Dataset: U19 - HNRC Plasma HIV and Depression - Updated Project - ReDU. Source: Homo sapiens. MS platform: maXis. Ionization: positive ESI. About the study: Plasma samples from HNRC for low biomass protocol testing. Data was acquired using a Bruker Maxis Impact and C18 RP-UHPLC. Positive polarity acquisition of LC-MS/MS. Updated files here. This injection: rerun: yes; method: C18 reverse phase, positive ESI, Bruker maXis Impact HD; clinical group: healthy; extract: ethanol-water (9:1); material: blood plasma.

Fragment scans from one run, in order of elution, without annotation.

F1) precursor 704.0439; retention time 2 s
[
80.9487 ... 49
602.0280 ... 195
622.0306 ... 61
643.9313 ... 46
644.0131 ... 999
645.0108 ... 162
]

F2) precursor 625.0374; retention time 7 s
[
477.9896 ... 46
540.0064 ... 115
558.0174 ... 42
622.0289 ... 999
623.0314 ... 192
]

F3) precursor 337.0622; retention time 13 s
[
132.0041 ... 410
134.0185 ... 43
138.0520 ... 113
146.0188 ... 389
160.0340 ... 84
164.0284 ... 52
174.0135 ... 31
175.0446 ... 263
178.0090 ... 251
182.0435 ... 54
187.0477 ... 43
189.0624 ... 58
190.0107 ... 31
203.0429 ... 53
203.0769 ... 283
204.0246 ... 694
205.0280 ... 55
217.0568 ... 106
221.0201 ... 54
221.0519 ... 132
221.0889 ... 43
233.0510 ... 148
235.0670 ... 71
247.0675 ... 81
261.0465 ... 125
279.0556 ... 680
280.0626 ... 66
337.0622 ... 999
]

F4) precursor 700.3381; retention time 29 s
[
175.1235 ... 43
283.1353 ... 52
302.1496 ... 106
311.1361 ... 61
644.0137 ... 271
645.0204 ... 80
700.3374 ... 999
]

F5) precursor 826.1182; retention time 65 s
[
188.0710 ... 343
189.0741 ... 43
205.0976 ... 137
622.0286 ... 999
623.0312 ... 143
]

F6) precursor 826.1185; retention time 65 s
[
188.0714 ... 318
189.0745 ... 41
205.0970 ... 141
622.0287 ... 999
623.0315 ... 125
]

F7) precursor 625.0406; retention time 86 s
[
477.9902 ... 45
540.0072 ... 119
558.0176 ... 41
622.0287 ... 999
623.0315 ... 197
]

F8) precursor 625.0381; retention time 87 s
[
477.9897 ... 46
540.0069 ... 121
622.0288 ... 999
623.0314 ... 196
]

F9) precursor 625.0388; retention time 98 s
[
477.9908 ... 47
540.0069 ... 119
622.0290 ... 999
623.0317 ... 193
]

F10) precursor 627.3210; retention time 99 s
[
175.1214 ... 59
230.0804 ... 43
352.1296 ... 41
542.0111 ... 81
610.2903 ... 43
623.0316 ... 42
623.9684 ... 51
624.0322 ... 999
625.0367 ... 194
627.3212 ... 706
]

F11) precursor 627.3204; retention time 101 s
[
225.1244 ... 46
272.1376 ... 59
542.0151 ... 126
610.2919 ... 47
623.0283 ... 68
624.0332 ... 999
625.0408 ... 199
627.3210 ... 922
]

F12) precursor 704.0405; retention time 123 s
[
602.0244 ... 124
644.0101 ... 999
645.0223 ... 125
]

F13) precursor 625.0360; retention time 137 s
[
477.9892 ... 47
540.0062 ... 131
558.0168 ... 41
622.0287 ... 999
623.0314 ... 188
]

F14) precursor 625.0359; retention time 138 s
[
477.9904 ... 51
540.0055 ... 120
622.0289 ... 999
623.0317 ... 190
]

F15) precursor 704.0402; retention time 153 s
[
84.0793 ... 48
602.0240 ... 69
644.0135 ... 999
645.0088 ... 161
]

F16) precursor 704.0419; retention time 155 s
[
582.0098 ... 65
602.0256 ... 145
622.0216 ... 53
644.0109 ... 999
645.0153 ... 212
]

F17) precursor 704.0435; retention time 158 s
[
622.0300 ... 86
644.0110 ... 999
645.0135 ... 159
646.0116 ... 67
]

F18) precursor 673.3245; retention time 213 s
[
86.0971 ... 337
102.0562 ... 230
104.0525 ... 286
120.0668 ... 152
170.0636 ... 98
188.0746 ... 403
215.1397 ... 182
233.0968 ... 859
233.1502 ... 202
234.0997 ... 119
243.1344 ... 107
261.0909 ... 999
262.0930 ... 112
326.1474 ... 134
374.1742 ... 146
427.2029 ... 144
455.1881 ... 138
492.7317 ... 130
493.2367 ... 81
543.7545 ... 107
557.2549 ... 416
557.7557 ... 234
558.2565 ... 107
599.7951 ... 117
611.2947 ... 112
614.2963 ... 87
659.3169 ... 288
673.3257 ... 100
]

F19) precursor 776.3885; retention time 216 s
[
157.0853 ... 79
169.0992 ... 71
183.1503 ... 170
184.1527 ... 81
197.1279 ... 147
211.1448 ... 155
217.0825 ... 115
233.1301 ... 132
235.0933 ... 137
240.1337 ... 55
261.1278 ... 577
268.1686 ... 120
282.1796 ... 67
332.1646 ... 610
333.1686 ... 93
334.1569 ... 79
340.1866 ... 371
411.2237 ... 82
428.2199 ... 62
445.2315 ... 999
446.2276 ... 178
516.2658 ... 213
542.2995 ... 101
644.0178 ... 52
671.3473 ... 140
672.3461 ... 77
737.3310 ... 62
776.3839 ... 264
]

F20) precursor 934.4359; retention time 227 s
[
201.0833 ... 155
217.0823 ... 424
274.1036 ... 219
288.1233 ... 413
316.1132 ... 370
385.1330 ... 122
387.1560 ... 167
387.1897 ... 152
417.1651 ... 194
474.1839 ... 127
514.1776 ... 321
532.1899 ... 313
558.2108 ... 138
575.2310 ... 144
585.2172 ... 297
603.2267 ... 495
604.2323 ... 125
654.2410 ... 194
672.2468 ... 384
690.2523 ... 627
691.2614 ... 165
714.2957 ... 191
785.3294 ... 679
786.3293 ... 243
803.3374 ... 418
804.3437 ... 154
916.4202 ... 131
934.4321 ... 999
]

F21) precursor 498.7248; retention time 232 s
[
110.0725 ... 216
120.0809 ... 999
121.0829 ... 125
166.0859 ... 203
167.0901 ... 44
187.1128 ... 74
225.0983 ... 64
226.1093 ... 44
249.0974 ... 64
265.1353 ... 41
313.1563 ... 57
334.1519 ... 80
352.1373 ... 48
352.1654 ... 184
439.1925 ... 46
]

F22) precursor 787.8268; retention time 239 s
[
158.0911 ... 94
175.1211 ... 203
229.1341 ... 80
240.1353 ... 77
246.1579 ... 69
333.1866 ... 79
480.2576 ... 102
540.2426 ... 64
622.0298 ... 76
627.3217 ... 67
628.3223 ... 75
644.0065 ... 114
654.7491 ... 75
684.3477 ... 131
779.8032 ... 93
787.8326 ... 999
]

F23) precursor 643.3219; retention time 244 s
[
84.0444 ... 46
86.0990 ... 86
91.0566 ... 42
102.0564 ... 64
110.0725 ... 244
128.1088 ... 51
129.1070 ... 43
158.0910 ... 49
173.0932 ... 107
173.1287 ... 999
174.1296 ... 78
175.1223 ... 75
195.0882 ... 55
201.0938 ... 125
201.1230 ... 283
202.1213 ... 45
223.1564 ... 43
246.1453 ... 41
252.1081 ... 114
293.1253 ... 50
305.1676 ... 59
322.1888 ... 126
338.2137 ... 41
401.1988 ... 42
565.2852 ... 50
580.2763 ... 67
602.0261 ... 55
]

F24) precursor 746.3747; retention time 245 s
[
127.0873 ... 65
155.0812 ... 208
197.1277 ... 63
213.0856 ... 102
263.1019 ... 83
269.1279 ... 343
270.1163 ... 199
274.1248 ... 86
276.1384 ... 66
280.1270 ... 146
281.1312 ... 66
303.1356 ... 92
320.1249 ... 61
326.1714 ... 98
327.1770 ... 54
367.1332 ... 92
385.1748 ... 95
389.1873 ... 166
417.1846 ... 134
418.1851 ... 75
425.2436 ... 102
434.2048 ... 999
435.2085 ... 326
516.2842 ... 62
522.2949 ... 63
581.3062 ... 58
621.3564 ... 61
]

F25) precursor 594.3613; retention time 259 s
[
110.0713 ... 277
194.1293 ... 441
195.1326 ... 49
222.1240 ... 999
223.1272 ... 124
335.2079 ... 123
392.2267 ... 135
393.2289 ... 52
505.3121 ... 63
594.3607 ... 98
]

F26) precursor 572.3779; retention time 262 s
[
86.0974 ... 156
112.0869 ... 46
116.0683 ... 54
156.1118 ... 64
158.0919 ... 72
173.1262 ... 39
175.1192 ... 399
188.1114 ... 37
199.1779 ... 45
263.1314 ... 37
267.1728 ... 190
271.1769 ... 196
272.1807 ... 38
285.1853 ... 62
333.0617 ... 124
349.0273 ... 66
367.0333 ... 65
385.0475 ... 159
555.3731 ... 42
572.3751 ... 999
]

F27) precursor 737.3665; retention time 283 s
[
86.0964 ... 999
104.0534 ... 553
110.0745 ... 143
132.1010 ... 157
200.1402 ... 108
215.1398 ... 215
216.1028 ... 105
217.1358 ... 104
233.0922 ... 109
244.0633 ... 118
245.1862 ... 559
261.0896 ... 548
322.1138 ... 116
340.1279 ... 312
409.1483 ... 270
427.1591 ... 439
428.6979 ... 183
471.7344 ... 135
485.2357 ... 264
485.7367 ... 195
522.2270 ... 215
540.2416 ... 336
606.7662 ... 150
615.2729 ... 152
615.7861 ... 152
623.2870 ... 109
644.0109 ... 133
706.3185 ... 112
]

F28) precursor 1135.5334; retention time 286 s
[
120.0822 ... 113
155.0828 ... 227
221.1292 ... 317
245.0934 ... 93
245.1246 ... 91
249.1233 ... 270
262.1531 ... 152
274.1567 ... 220
302.1494 ... 501
421.2262 ... 162
449.2167 ... 199
518.2426 ... 118
522.2759 ... 109
532.2640 ... 104
536.2552 ... 223
550.2694 ... 166
697.3296 ... 165
708.3193 ... 99
749.3486 ... 121
784.3672 ... 114
984.9581 ... 97
1016.9668 ... 999
1017.4738 ... 497
1017.9742 ... 230
1052.1703 ... 114
1052.8289 ... 210
1053.1593 ... 159
1053.8325 ... 98
]

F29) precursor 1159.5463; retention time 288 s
[
120.0818 ... 86
245.0982 ... 168
279.1374 ... 79
302.1497 ... 129
312.1916 ... 62
376.1898 ... 887
377.1948 ... 181
378.1886 ... 50
421.2269 ... 86
449.2173 ... 108
463.2200 ... 380
464.2245 ... 73
536.2507 ... 147
550.2661 ... 75
596.2911 ... 55
610.2891 ... 73
697.3411 ... 132
757.3610 ... 52
766.3530 ... 86
767.3713 ... 64
784.3610 ... 211
785.3741 ... 169
847.4297 ... 108
848.4362 ... 50
911.4362 ... 645
912.4307 ... 374
913.4371 ... 128
1159.5480 ... 999
]

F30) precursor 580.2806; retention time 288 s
[
70.0661 ... 110
120.0796 ... 322
121.0862 ... 62
153.1019 ... 67
155.0828 ... 241
158.0952 ... 65
172.1090 ... 74
175.1216 ... 65
176.1075 ... 83
177.1036 ... 130
199.1087 ... 99
215.1437 ... 79
221.1290 ... 999
222.1302 ... 96
242.1171 ... 62
245.0939 ... 106
249.1249 ... 116
279.1405 ... 170
302.1499 ... 399
312.1926 ... 101
358.1807 ... 73
376.1921 ... 249
449.2176 ... 66
463.2248 ... 68
490.2444 ... 61
536.2477 ... 113
537.2751 ... 97
546.2982 ... 61
]
